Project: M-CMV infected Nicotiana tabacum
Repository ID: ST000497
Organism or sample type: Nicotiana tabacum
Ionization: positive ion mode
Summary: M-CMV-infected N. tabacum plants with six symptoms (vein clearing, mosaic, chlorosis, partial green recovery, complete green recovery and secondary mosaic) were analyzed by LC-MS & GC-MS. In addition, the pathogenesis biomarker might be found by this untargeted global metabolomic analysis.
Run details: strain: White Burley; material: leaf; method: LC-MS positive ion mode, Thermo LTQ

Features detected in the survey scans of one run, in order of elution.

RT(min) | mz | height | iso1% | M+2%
4.63 | 615.4 | 1.6e4 | - | -
4.63 | 986.9 | 1.4e4 | - | -
4.64 | 220.0 | 5.6e4 | - | -
4.64 | 386.2 | 2.3e4 | - | -
4.64 | 307.4 | 2.2e4 | - | -
4.64 | 238.3 | 1.4e4 | - | -
4.65 | 308.1 | 7.1e4 | - | -
4.65 | 391.2 | 6.0e4 | - | -
4.65 | 389.2 | 6.0e4 | - | -
4.65 | 388.2 | 5.9e4 | - | -
4.65 | 473.4 | 3.6e4 | - | -
4.65 | 291.2 | 3.3e4 | - | -
4.65 | 219.2 | 2.4e4 | - | -
4.65 | 393.4 | 2.0e4 | - | -
4.65 | 373.3 | 1.5e4 | - | -
4.65 | 703.8 | 1.4e4 | - | -
4.65 | 302.2 | 2.5e4 | - | -
4.65 | 795.6 | 2.3e4 | - | -
4.65 | 320.3 | 1.9e4 | - | -
4.65 | 326.3 | 1.7e4 | - | -
4.65 | 462.7 | 1.6e4 | - | -
4.65 | 327.3 | 1.4e4 | - | -
4.66 | 261.2 | 4.3e4 | 29 | -
4.66 | 239.1 | 2.7e4 | - | -
4.66 | 273.2 | 1.5e4 | - | -
4.67 | 105.2 | 5.5e4 | - | -
4.67 | 338.3 | 3.0e4 | - | -
4.67 | 329.4 | 2.5e4 | - | -
4.67 | 643.4 | 2.0e4 | - | -
4.67 | 286.4 | 2.0e4 | - | -
4.67 | 477.6 | 1.7e4 | - | -
4.67 | 284.3 | 1.5e4 | - | -
4.67 | 312.3 | 1.5e4 | - | -
4.67 | 442.2 | 1.5e4 | - | -
4.68 | 269.3 | 7.4e4 | - | -
4.68 | 337.3 | 6.7e4 | - | -
4.68 | 313.4 | 6.0e4 | - | -
4.68 | 316.3 | 4.8e4 | - | -
4.68 | 223.1 | 4.6e4 | - | -
4.68 | 426.3 | 3.5e4 | - | -
4.68 | 335.2 | 2.8e4 | - | -
4.68 | 270.3 | 2.5e4 | - | -
4.68 | 734.3 | 1.7e4 | - | -
4.68 | 400.4 | 1.6e4 | - | -
4.68 | 401.4 | 1.4e4 | - | -
4.68 | 475.6 | 1.4e4 | - | -
4.68 | 384.4 | 1.4e4 | - | -
4.68 | 267.2 | 2.3e4 | - | -
4.68 | 358.3 | 1.9e4 | - | -
4.68 | 404.3 | 1.4e4 | - | -
4.69 | 510.2 | 2.4e4 | - | -
4.69 | 794.4 | 2.0e4 | - | -
4.69 | 127.1 | 1.9e4 | - | -
4.69 | 363.3 | 1.8e4 | - | -
4.69 | 645.4 | 1.6e4 | - | -
4.69 | 517.8 | 1.6e4 | - | -
4.69 | 246.1 | 1.5e4 | - | -
4.70 | 471.4 | 4.5e4 | 24 | -
4.70 | 523.6 | 2.4e4 | - | -
4.70 | 129.0 | 2.3e4 | - | -
4.70 | 467.1 | 2.3e4 | 43 | -
4.70 | 734.0 | 1.4e4 | - | -
4.70 | 791.4 | 1.4e4 | - | -
4.70 | 390.3 | 3.5e4 | - | -
4.70 | 411.4 | 2.2e4 | - | -
4.70 | 794.9 | 2.1e4 | - | -
4.71 | 235.2 | 7.9e4 | - | -
4.71 | 389.3 | 4.8e4 | - | -
4.71 | 540.2 | 2.1e4 | - | -
4.71 | 412.4 | 1.9e4 | - | -
4.71 | 669.5 | 1.5e4 | - | -
4.71 | 794.0 | 1.5e4 | - | -
4.72 | 479.3 | 2.5e4 | - | -
4.73 | 236.1 | 2.8e4 | - | -
4.73 | 240.1 | 2.6e4 | - | -
4.73 | 190.1 | 2.1e4 | - | -
4.73 | 258.2 | 2.0e4 | - | -
4.73 | 80.2 | 1.7e4 | - | -
4.73 | 368.2 | 6.7e4 | 32 | -
4.73 | 234.2 | 5.4e4 | - | -
4.73 | 339.4 | 5.0e4 | - | -
4.73 | 373.4 | 3.2e4 | - | -
4.73 | 436.3 | 2.1e4 | - | -
4.73 | 157.1 | 1.9e4 | - | -
4.73 | 441.4 | 1.8e4 | - | -
4.73 | 476.2 | 1.6e4 | - | -
4.74 | 195.1 | 3.5e4 | - | -
4.74 | 545.6 | 2.7e4 | 33 | -
4.74 | 317.2 | 2.1e4 | - | -
4.75 | 588.2 | 5.7e4 | 31 | 18
4.75 | 501.6 | 5.6e4 | - | -
4.75 | 287.1 | 5.3e4 | - | -
4.75 | 316.2 | 2.8e4 | - | -
4.75 | 593.5 | 2.4e4 | - | -
4.75 | 902.1 | 1.6e4 | - | -
4.76 | 293.2 | 7.7e4 | 27 | -
4.76 | 315.2 | 3.9e4 | - | -
4.76 | 804.6 | 3.8e4 | - | -
4.76 | 325.1 | 3.6e4 | - | -
4.76 | 790.2 | 3.7e4 | - | -
4.76 | 230.2 | 3.3e4 | - | -
4.76 | 419.1 | 2.7e4 | - | -
4.76 | 506.8 | 2.1e4 | - | -
4.76 | 413.5 | 1.9e4 | - | -
4.76 | 880.3 | 1.8e4 | - | -
4.77 | 356.3 | 2.3e4 | - | -
4.77 | 343.5 | 2.1e4 | - | -
4.77 | 252.3 | 2.0e4 | - | -
4.77 | 525.6 | 1.4e4 | 55 | -
4.77 | 854.3 | 1.4e4 | - | -
4.78 | 101.0 | 2.5e4 | - | -
4.78 | 567.4 | 2.1e4 | 47 | -
4.78 | 474.3 | 1.8e4 | - | -
4.78 | 233.1 | 1.4e4 | - | -
4.79 | 566.5 | 2.6e4 | - | -
4.79 | 263.3 | 2.3e4 | - | -
4.79 | 691.7 | 1.6e4 | - | -
4.79 | 86.4 | 7.1e4 | - | -
4.79 | 914.7 | 3.3e4 | 44 | -
4.79 | 857.6 | 1.6e4 | - | -
4.79 | 907.6 | 1.6e4 | - | -
4.79 | 840.5 | 1.5e4 | - | -
4.79 | 355.4 | 1.4e4 | - | -
4.80 | 422.2 | 5.9e4 | 45 | 20
4.80 | 427.4 | 5.0e4 | - | -
4.80 | 822.5 | 2.6e4 | - | -
4.80 | 868.4 | 2.4e4 | - | -
4.80 | 864.7 | 1.8e4 | - | -
4.80 | 832.9 | 1.7e4 | - | -
4.80 | 955.2 | 1.5e4 | - | -
4.80 | 879.4 | 1.5e4 | - | -
4.80 | 994.1 | 1.4e4 | - | -
4.80 | 518.3 | 1.4e4 | - | -
4.80 | 595.4 | 1.4e4 | - | -
4.81 | 818.5 | 3.7e4 | - | -
4.81 | 873.4 | 1.9e4 | 50 | -
4.81 | 162.1 | 1.8e4 | - | -
4.81 | 910.7 | 1.5e4 | - | -
4.81 | 356.1 | 3.7e4 | - | -
4.81 | 384.3 | 2.5e4 | - | -
4.81 | 286.7 | 2.5e4 | - | -
4.81 | 341.4 | 2.2e4 | - | -
4.81 | 852.2 | 2.1e4 | - | -
4.81 | 717.5 | 1.6e4 | - | -
4.82 | 393.1 | 3.5e4 | - | -
4.82 | 695.7 | 2.5e4 | - | -
4.82 | 406.5 | 1.8e4 | - | -
4.82 | 527.5 | 1.5e4 | - | -
4.82 | 704.6 | 1.4e4 | - | -
4.82 | 528.6 | 1.4e4 | - | -
4.82 | 415.3 | 1.4e4 | - | -
4.83 | 701.5 | 7.8e4 | 43 | -
4.83 | 227.2 | 7.7e4 | - | -
4.83 | 373.3 | 4.8e4 | - | -
4.83 | 721.2 | 3.9e4 | - | -
4.83 | 970.3 | 3.6e4 | - | -
4.83 | 385.4 | 3.6e4 | - | -
4.83 | 713.2 | 3.6e4 | - | -
4.83 | 671.6 | 3.2e4 | - | -
4.83 | 413.2 | 3.0e4 | - | -
4.83 | 454.2 | 2.4e4 | - | -
4.83 | 689.5 | 2.4e4 | - | -
4.83 | 387.3 | 2.1e4 | - | -
4.83 | 988.0 | 2.0e4 | - | -
4.83 | 382.3 | 2.0e4 | - | -
4.83 | 639.4 | 1.9e4 | - | -
4.83 | 404.2 | 1.9e4 | - | -
4.83 | 733.4 | 1.9e4 | - | -
4.83 | 654.5 | 1.5e4 | - | -
4.83 | 930.9 | 1.4e4 | - | -
4.83 | 328.3 | 1.4e4 | - | -
4.84 | 310.2 | 5.7e4 | - | -
4.84 | 315.3 | 3.4e4 | - | -
4.84 | 904.1 | 2.6e4 | - | -
4.84 | 795.1 | 2.5e4 | - | -
4.84 | 383.4 | 2.2e4 | - | -
4.84 | 986.1 | 2.1e4 | - | -
4.84 | 789.8 | 1.5e4 | - | -
4.84 | 906.4 | 1.4e4 | - | -
4.84 | 504.5 | 1.9e4 | - | -
4.84 | 505.5 | 1.8e4 | - | -
4.85 | 508.9 | 3.5e4 | - | -
4.85 | 776.0 | 3.1e4 | - | -
4.85 | 272.2 | 3.0e4 | - | -
4.85 | 435.3 | 1.9e4 | - | -
4.85 | 686.3 | 1.6e4 | 69 | -
4.85 | 985.2 | 1.5e4 | - | -
4.86 | 235.2 | 3.4e4 | - | -
4.86 | 593.7 | 2.5e4 | - | -
4.86 | 334.4 | 2.4e4 | - | -
4.86 | 926.9 | 1.7e4 | 47 | -
4.86 | 803.6 | 1.5e4 | - | -
4.87 | 464.1 | 3.7e4 | 39 | -
4.87 | 588.3 | 2.8e4 | - | -
4.87 | 881.2 | 2.8e4 | - | -
4.87 | 446.3 | 2.2e4 | 39 | -
4.87 | 904.5 | 2.1e4 | - | -
4.87 | 878.9 | 1.5e4 | - | -
4.87 | 874.7 | 1.4e4 | - | -
4.87 | 750.2 | 1.4e4 | - | -
